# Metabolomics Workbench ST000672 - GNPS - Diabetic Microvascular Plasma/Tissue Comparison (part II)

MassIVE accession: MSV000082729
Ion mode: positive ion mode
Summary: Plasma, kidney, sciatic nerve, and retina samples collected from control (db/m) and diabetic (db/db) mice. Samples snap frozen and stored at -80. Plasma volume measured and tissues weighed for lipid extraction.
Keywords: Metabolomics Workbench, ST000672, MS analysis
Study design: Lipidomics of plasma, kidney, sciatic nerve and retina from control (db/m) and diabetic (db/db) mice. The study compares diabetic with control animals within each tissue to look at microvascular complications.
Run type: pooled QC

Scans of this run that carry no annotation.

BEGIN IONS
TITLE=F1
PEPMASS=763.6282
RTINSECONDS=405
124.9998 4
184.0733 100
185.0764 47
186.0777 36
187.0802 5
761.1548 7
END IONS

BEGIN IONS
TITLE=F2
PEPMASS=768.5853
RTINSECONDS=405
184.0735 22
627.5325 68
760.5815 67
768.5761 100
END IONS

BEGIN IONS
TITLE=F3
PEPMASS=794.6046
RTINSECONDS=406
184.0728 16
651.5383 2
652.5377 2
653.5411 26
794.6003 100
END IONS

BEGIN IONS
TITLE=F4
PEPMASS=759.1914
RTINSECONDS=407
184.0728 100
185.0759 11
264.2702 4
339.2913 4
577.5176 3
578.5204 5
578.5494 3
579.5458 7
727.5438 5
734.5712 3
740.6112 4
741.6031 14
757.5518 6
END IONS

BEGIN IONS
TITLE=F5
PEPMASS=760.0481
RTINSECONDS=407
125.0003 8
184.0732 100
496.3380 6
758.1577 17
END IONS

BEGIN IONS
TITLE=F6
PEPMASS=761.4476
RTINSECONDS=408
86.0982 4
125.0003 10
184.0731 100
184.9618 5
185.0753 36
496.3388 3
497.3419 4
759.1589 17
END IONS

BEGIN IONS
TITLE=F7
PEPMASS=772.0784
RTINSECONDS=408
184.0733 100
185.0755 8
574.5529 9
575.5047 14
591.5511 9
592.5622 36
599.4962 10
600.4961 11
610.5756 40
630.5414 7
723.4946 16
724.4919 12
753.6066 17
754.6131 33
760.5856 93
761.5836 96
762.5944 10
772.0699 20
END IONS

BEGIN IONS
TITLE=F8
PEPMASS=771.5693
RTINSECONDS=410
184.0730 100
185.0775 11
262.2517 16
263.2567 6
572.5353 5
573.5430 24
574.5510 17
590.5452 7
591.5511 38
628.5347 4
629.5401 5
630.5447 29
723.4932 12
736.6060 39
753.6043 94
754.6219 33
760.5811 69
761.5873 11
END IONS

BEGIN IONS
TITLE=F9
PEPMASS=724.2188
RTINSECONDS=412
203.1761 4
264.2696 7
269.2264 7
337.2691 13
339.2835 27
361.2733 89
363.0977 23
364.2627 46
388.2608 8
390.2727 21
425.3294 9
484.2772 24
577.5175 100
583.4985 40
583.5356 29
608.5593 8
609.5110 9
609.5355 8
END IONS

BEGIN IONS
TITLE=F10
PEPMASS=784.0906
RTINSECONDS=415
125.0013 3
184.0744 100
185.0730 4
586.5496 7
600.4951 5
601.5020 6
603.5419 5
604.5681 15
723.5015 5
724.4927 16
725.5146 4
760.5692 6
760.5935 4
765.6157 9
765.6458 3
766.6249 32
782.5461 6
END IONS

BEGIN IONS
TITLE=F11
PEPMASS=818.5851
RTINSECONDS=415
184.0737 6
633.5800 100
677.5501 41
760.5835 41
818.5825 74
END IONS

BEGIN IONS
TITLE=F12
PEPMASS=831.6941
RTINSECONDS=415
184.0738 20
467.3581 4
603.5341 36
646.5687 1
646.5895 2
651.6591 1
744.5488 26
813.6658 3
831.6885 100
END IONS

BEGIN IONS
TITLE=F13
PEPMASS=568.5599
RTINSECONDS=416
266.2822 4
284.2943 17
550.5521 100
568.5652 100
END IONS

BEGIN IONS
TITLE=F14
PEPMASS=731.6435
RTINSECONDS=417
184.0732 24
284.2949 7
285.2977 6
533.5453 4
550.5536 15
551.5580 72
568.5651 20
569.5685 100
713.6054 3
END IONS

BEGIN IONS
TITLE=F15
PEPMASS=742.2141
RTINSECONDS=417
264.2695 17
278.2847 8
341.3013 4
544.5469 11
562.5554 36
580.5507 4
601.5208 9
627.5364 22
724.6054 100
725.4921 3
725.5190 4
END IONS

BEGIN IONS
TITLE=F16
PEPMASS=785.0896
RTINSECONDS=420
184.0725 100
262.2518 12
530.3216 5
574.5541 4
586.5528 21
587.5577 10
603.5389 3
604.5612 29
605.5717 9
622.5719 3
753.5486 3
760.5607 5
760.5866 6
761.5934 7
766.6151 50
767.6149 37
782.5686 8
783.5630 8
END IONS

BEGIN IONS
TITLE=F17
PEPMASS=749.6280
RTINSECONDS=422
184.0739 79
185.0771 14
285.2440 6
286.2475 5
313.2745 48
314.2777 37
341.3047 7
342.3083 6
551.5022 21
552.5058 100
569.5145 5
570.5140 26
608.5583 3
732.5609 3
END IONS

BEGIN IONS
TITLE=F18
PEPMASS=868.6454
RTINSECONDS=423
184.0734 7
397.3661 8
683.5937 100
810.5952 56
END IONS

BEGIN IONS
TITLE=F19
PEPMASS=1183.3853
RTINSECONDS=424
289.1485 10
614.3204 6
937.1008 11
937.6123 6
993.6371 7
1014.5623 7
1050.1934 9
1087.3408 7
1087.6671 12
1120.3601 32
1120.6935 51
1123.7139 8
1124.2096 7
1173.2604 7
1173.7574 7
1177.7087 12
1178.0374 14
1183.3774 100
END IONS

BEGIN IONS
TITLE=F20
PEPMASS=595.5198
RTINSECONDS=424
135.1189 3
265.2525 3
265.2744 3
313.2747 61
339.2881 51
577.5167 100
577.5687 7
595.5277 42
END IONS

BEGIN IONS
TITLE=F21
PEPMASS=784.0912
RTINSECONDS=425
184.0725 100
361.2733 6
389.3197 8
586.5583 7
601.5060 6
603.5969 20
604.5632 14
604.6090 5
621.5997 9
622.6144 14
642.5384 8
642.5668 8
643.5754 6
724.4929 20
725.4881 6
765.6490 5
766.6201 54
782.5544 14
END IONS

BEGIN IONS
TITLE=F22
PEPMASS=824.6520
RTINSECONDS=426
184.0728 22
262.2502 3
264.2650 17
614.5859 4
626.5840 29
627.5789 4
628.6066 5
644.5961 67
662.6068 40
765.4680 4
789.6428 15
806.6456 100
807.6479 8
END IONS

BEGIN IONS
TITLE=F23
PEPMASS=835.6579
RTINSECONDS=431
184.0730 47
185.0777 3
386.2713 2
466.2680 3
650.6075 3
694.5747 2
748.5992 4
748.6450 3
776.5376 3
776.5737 5
776.6168 2
777.5604 4
777.6063 7
817.6499 3
835.6633 100
END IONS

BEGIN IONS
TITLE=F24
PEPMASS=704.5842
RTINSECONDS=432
311.2581 5
312.2606 7
313.2692 11
314.2755 9
315.2803 5
339.2890 25
340.2924 43
341.2958 28
364.2609 13
365.2641 20
366.2674 11
391.2805 5
392.2861 6
393.2946 4
394.2989 3
562.5273 4
563.5361 100
686.5355 5
END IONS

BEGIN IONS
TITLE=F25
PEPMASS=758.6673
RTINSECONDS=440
184.0739 13
264.2690 14
265.2724 15
266.2744 6
559.5640 3
560.5665 10
576.5732 5
577.5731 11
578.5786 39
596.5931 15
617.5516 5
740.6292 100
END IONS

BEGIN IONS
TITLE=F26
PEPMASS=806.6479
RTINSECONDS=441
184.0727 7
262.2523 3
264.2688 5
387.2899 1
388.2940 1
389.2957 1
391.2785 1
415.3203 1
416.3261 2
417.3320 2
614.5806 2
626.5853 17
628.6001 4
644.5932 6
665.5847 6
748.6166 2
788.6132 1
806.6451 100
END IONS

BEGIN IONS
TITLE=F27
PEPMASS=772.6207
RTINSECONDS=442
184.0724 22
631.5629 13
754.6179 1
772.6162 100
END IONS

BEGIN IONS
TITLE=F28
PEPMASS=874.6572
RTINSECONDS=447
687.6235 11
688.6273 19
689.6320 100
END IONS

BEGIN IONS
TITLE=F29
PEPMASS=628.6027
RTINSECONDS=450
250.2482 2
252.2708 1
262.2526 19
264.2673 19
280.2661 4
282.2769 5
282.2975 1
593.5002 1
598.5859 2
610.5923 8
626.5939 1
628.5978 100
END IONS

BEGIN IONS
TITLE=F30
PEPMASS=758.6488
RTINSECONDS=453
184.0730 43
284.2953 5
578.5840 67
596.5955 100
740.6321 3
END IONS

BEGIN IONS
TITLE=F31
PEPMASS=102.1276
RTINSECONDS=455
58.0692 3
60.0481 29
60.0846 32
74.0984 2
84.0843 1
102.1304 100
END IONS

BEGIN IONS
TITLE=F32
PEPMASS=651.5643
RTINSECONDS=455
59.0636 32
246.2208 5
262.2520 10
264.2405 3
353.2711 39
353.2977 7
354.2724 58
379.2861 52
380.2865 100
381.2884 10
546.4436 8
574.4915 92
616.5010 6
633.5901 20
633.6107 8
633.6343 4
634.5160 32
END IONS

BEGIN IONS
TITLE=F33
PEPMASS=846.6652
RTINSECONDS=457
184.0734 12
661.6104 56
667.6428 4
788.6136 100
829.6881 4
END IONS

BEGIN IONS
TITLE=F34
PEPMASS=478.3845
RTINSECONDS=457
88.1126 86
337.2740 3
461.2697 3
478.3874 100
END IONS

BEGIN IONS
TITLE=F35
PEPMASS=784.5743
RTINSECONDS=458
184.0723 3
264.2686 31
265.2720 8
266.2734 3
282.2791 4
586.5876 11
592.5935 3
602.5839 3
603.5836 8
604.5983 100
606.6079 4
622.6113 74
766.6525 82
784.5645 10
END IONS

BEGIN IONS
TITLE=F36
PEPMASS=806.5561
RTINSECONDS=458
184.0736 7
390.2776 41
417.3362 100
540.3429 6
665.5835 37
788.5882 5
END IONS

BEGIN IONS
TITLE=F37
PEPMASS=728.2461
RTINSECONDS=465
265.2554 4
305.2915 3
339.2895 100
390.2753 61
462.2959 13
587.5381 47
613.5231 3
710.5328 4
710.5667 4
END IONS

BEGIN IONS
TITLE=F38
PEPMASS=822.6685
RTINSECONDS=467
184.0725 21
262.2510 10
264.2694 7
276.2662 4
624.6066 15
642.6155 44
660.6320 8
681.5790 13
763.5872 3
787.6390 3
804.6652 100
809.6391 4
END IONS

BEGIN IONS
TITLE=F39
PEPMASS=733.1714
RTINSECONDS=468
339.2903 20
340.2918 37
341.2959 24
342.2993 7
392.2915 10
393.2935 17
394.2967 15
395.2922 5
591.5634 40
592.5689 100
END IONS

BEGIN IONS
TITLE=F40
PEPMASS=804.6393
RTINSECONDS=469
184.0732 10
185.0772 3
385.2737 2
420.3241 1
586.5926 1
604.6068 2
606.6037 1
622.6102 2
623.6145 6
624.6174 16
640.6162 3
641.6284 8
642.6279 21
661.6132 2
746.5931 1
766.6533 2
787.6640 2
804.6353 100
END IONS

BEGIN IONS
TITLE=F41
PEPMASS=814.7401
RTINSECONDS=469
125.0001 8
184.0730 100
185.0753 35
634.6165 5
796.6739 33
812.0864 10
END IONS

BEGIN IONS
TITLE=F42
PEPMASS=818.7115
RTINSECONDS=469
184.0730 100
185.0772 34
186.0768 35
187.0825 14
264.2641 6
339.2856 6
340.2840 5
392.3000 5
590.5569 7
633.5820 45
638.6384 7
656.6288 5
731.5797 28
760.5800 26
783.6542 11
800.6683 13
801.6634 4
814.6911 10
END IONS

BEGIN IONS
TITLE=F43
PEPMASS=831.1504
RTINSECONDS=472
184.0742 11
264.2690 9
612.6064 14
614.6213 10
630.6144 15
634.6205 9
648.6237 10
649.6262 18
650.6340 53
651.6381 19
666.6432 12
667.6442 26
668.6443 74
669.6462 24
792.6620 15
796.6637 32
814.6765 32
831.1539 100
END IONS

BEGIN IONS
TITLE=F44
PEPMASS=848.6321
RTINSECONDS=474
184.0741 4
661.6138 1
662.6097 1
663.6207 12
668.6545 1
669.6456 1
707.5939 3
761.5700 1
761.5948 1
789.6114 1
790.6244 22
831.6949 2
845.9297 1
848.6411 100
END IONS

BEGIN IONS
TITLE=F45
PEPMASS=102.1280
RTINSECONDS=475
58.0688 3
60.0481 52
60.0845 30
74.0989 2
102.1297 100
END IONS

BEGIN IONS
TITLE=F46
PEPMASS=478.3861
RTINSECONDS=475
88.1137 97
478.3891 100
END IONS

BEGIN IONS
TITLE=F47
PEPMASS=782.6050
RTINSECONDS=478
184.0742 2
264.2675 1
294.3109 1
388.2628 3
390.2842 1
391.3200 20
392.2937 9
393.3381 3
395.3534 9
419.3509 2
514.3245 1
599.4960 1
602.5921 1
641.5847 12
723.4893 2
764.5851 1
780.1069 1
782.5992 100
END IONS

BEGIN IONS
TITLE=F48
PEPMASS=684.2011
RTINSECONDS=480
73.0503 1
147.0649 2
207.0322 6
221.0843 7
266.9981 3
267.0067 1
281.0484 5
295.1086 1
341.0175 25
341.0524 1
355.0706 15
400.9814 4
415.0424 3
429.0880 27
475.0049 2
651.1557 3
684.1987 100
END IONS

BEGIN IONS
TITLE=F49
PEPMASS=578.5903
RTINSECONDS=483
266.2829 28
284.2929 3
312.3270 11
560.5712 27
578.5825 100
END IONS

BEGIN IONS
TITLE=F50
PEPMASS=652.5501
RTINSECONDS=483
135.1264 1
245.2191 1
263.2340 4
353.2679 4
355.2822 28
379.2820 27
381.3016 8
407.3144 18
547.4670 20
575.4993 19
634.6172 1
634.6409 4
635.5200 2
652.5460 100
END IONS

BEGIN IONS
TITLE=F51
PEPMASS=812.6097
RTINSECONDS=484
264.2657 5
284.2935 4
614.6178 6
632.6288 73
650.6400 100
794.6782 28
812.6030 3
END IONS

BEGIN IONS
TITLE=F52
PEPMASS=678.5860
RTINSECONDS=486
263.2349 8
379.2829 43
381.2994 100
407.3146 93
573.4860 92
601.5195 28
661.5364 19
END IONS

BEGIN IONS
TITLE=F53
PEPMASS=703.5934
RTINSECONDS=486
59.0631 28
184.0735 100
265.2455 8
313.2672 27
314.2749 14
339.2863 97
340.2898 56
364.2545 32
365.2638 35
391.2719 30
393.2903 10
419.2463 10
419.2636 20
462.3052 34
463.2935 10
562.5134 8
562.5392 34
605.5497 41
END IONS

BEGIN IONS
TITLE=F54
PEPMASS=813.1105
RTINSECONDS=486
184.0735 100
264.2690 21
265.2734 4
282.2795 5
614.6226 10
632.6318 73
633.6354 24
650.6422 67
651.6459 26
794.6826 57
795.6853 31
END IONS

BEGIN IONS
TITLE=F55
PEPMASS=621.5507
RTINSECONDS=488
264.2689 5
265.2679 5
281.2571 20
337.2631 21
337.2874 11
339.2922 59
340.2916 21
341.2885 11
341.3072 64
603.5167 32
603.5366 35
603.5857 100
603.6428 21
604.3868 54
621.5458 50
END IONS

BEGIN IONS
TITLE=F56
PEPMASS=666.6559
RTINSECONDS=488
252.2676 8
264.2683 33
282.2785 4
618.6134 12
630.6146 35
648.6263 100
END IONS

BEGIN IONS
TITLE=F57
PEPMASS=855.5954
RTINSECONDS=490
264.2699 5
265.2720 3
645.6343 4
656.6339 5
657.6350 28
674.6414 6
675.6463 32
693.6536 4
837.6984 100
END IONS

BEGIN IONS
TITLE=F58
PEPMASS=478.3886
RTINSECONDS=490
88.1131 100
478.3894 77
END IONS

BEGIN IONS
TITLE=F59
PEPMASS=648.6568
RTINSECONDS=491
252.2684 23
264.2690 100
282.2783 13
384.3845 7
618.6172 30
630.6172 94
END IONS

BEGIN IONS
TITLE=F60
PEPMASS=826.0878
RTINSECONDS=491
262.2514 15
263.2557 9
264.2691 5
276.2672 3
281.2688 3
626.6152 4
627.6210 11
645.6388 46
662.6362 3
663.6394 5
685.6141 32
807.6875 100
808.6615 4
808.6973 7
END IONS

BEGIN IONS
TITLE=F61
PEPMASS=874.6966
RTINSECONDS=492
184.0737 11
689.6428 75
816.6460 100
END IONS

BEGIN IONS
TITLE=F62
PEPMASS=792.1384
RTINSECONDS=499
184.0727 100
185.0735 28
186.0724 7
186.0812 3
395.3567 12
493.3961 14
607.5571 12
651.5305 9
773.6628 14
END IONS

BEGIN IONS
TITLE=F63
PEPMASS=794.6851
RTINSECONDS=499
252.2681 3
264.2679 19
282.2790 3
368.3874 2
444.3296 1
602.6208 3
614.6207 20
616.6358 6
632.6309 10
792.1508 2
794.6812 100
END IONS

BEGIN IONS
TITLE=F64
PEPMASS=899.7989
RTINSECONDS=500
88.1145 4
264.2664 6
614.6212 4
632.6306 25
650.6417 3
794.6829 62
812.6917 35
899.7975 100
END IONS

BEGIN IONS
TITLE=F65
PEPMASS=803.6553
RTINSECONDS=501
184.0733 47
661.6115 7
662.6146 100
688.6301 3
END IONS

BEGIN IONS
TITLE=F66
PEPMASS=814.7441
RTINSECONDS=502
184.0744 16
264.2698 12
265.2732 11
266.2774 4
615.6250 3
616.6301 12
632.6324 6
633.6375 12
634.6433 55
652.6580 43
673.6102 4
796.6907 100
END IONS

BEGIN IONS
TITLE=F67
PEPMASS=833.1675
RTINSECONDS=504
125.0017 3
184.0730 100
185.0759 26
186.0789 11
635.6468 9
652.6492 3
653.6553 11
654.6705 5
709.6146 4
774.6340 6
815.7102 17
816.7097 6
824.6096 3
830.6655 7
833.1644 58
END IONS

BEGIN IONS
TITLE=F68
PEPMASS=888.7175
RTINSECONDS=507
184.0733 10
703.6566 6
830.6597 100
END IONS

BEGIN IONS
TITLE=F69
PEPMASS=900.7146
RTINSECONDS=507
184.0738 10
715.6565 8
797.5327 5
840.5756 26
842.6608 100
900.7181 33
END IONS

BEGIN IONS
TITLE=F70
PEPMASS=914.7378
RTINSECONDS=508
184.0735 8
634.6483 4
635.6495 10
652.6589 6
653.6618 21
814.7203 4
815.7124 19
855.5930 3
856.6740 100
END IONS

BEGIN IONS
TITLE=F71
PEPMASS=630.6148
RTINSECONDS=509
252.2684 3
262.2614 1
264.2690 29
282.2790 3
282.3003 1
557.5213 2
600.5966 2
612.6078 10
612.6395 1
630.6124 100
END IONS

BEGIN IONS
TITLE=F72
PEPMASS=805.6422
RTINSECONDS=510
184.0725 8
185.0759 3
661.6160 4
662.6128 10
663.6179 10
664.6197 53
690.6411 5
805.6454 100
END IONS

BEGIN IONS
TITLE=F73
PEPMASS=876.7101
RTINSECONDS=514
184.0722 13
504.3437 19
588.4371 9
661.6130 5
687.6205 5
689.6251 4
689.6511 4
690.6523 17
691.6474 92
693.4985 4
706.5200 5
735.6177 6
789.6370 5
818.6625 100
841.7199 10
844.6768 5
859.6544 4
859.7082 8
END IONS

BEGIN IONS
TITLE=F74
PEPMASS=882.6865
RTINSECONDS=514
162.9555 2
184.0733 11
320.3351 3
661.6156 1
672.6681 2
684.6596 10
699.5621 2
702.6692 12
720.6779 2
741.6440 1
823.5565 29
864.7245 28
870.7177 1
871.6970 4
882.6888 100
END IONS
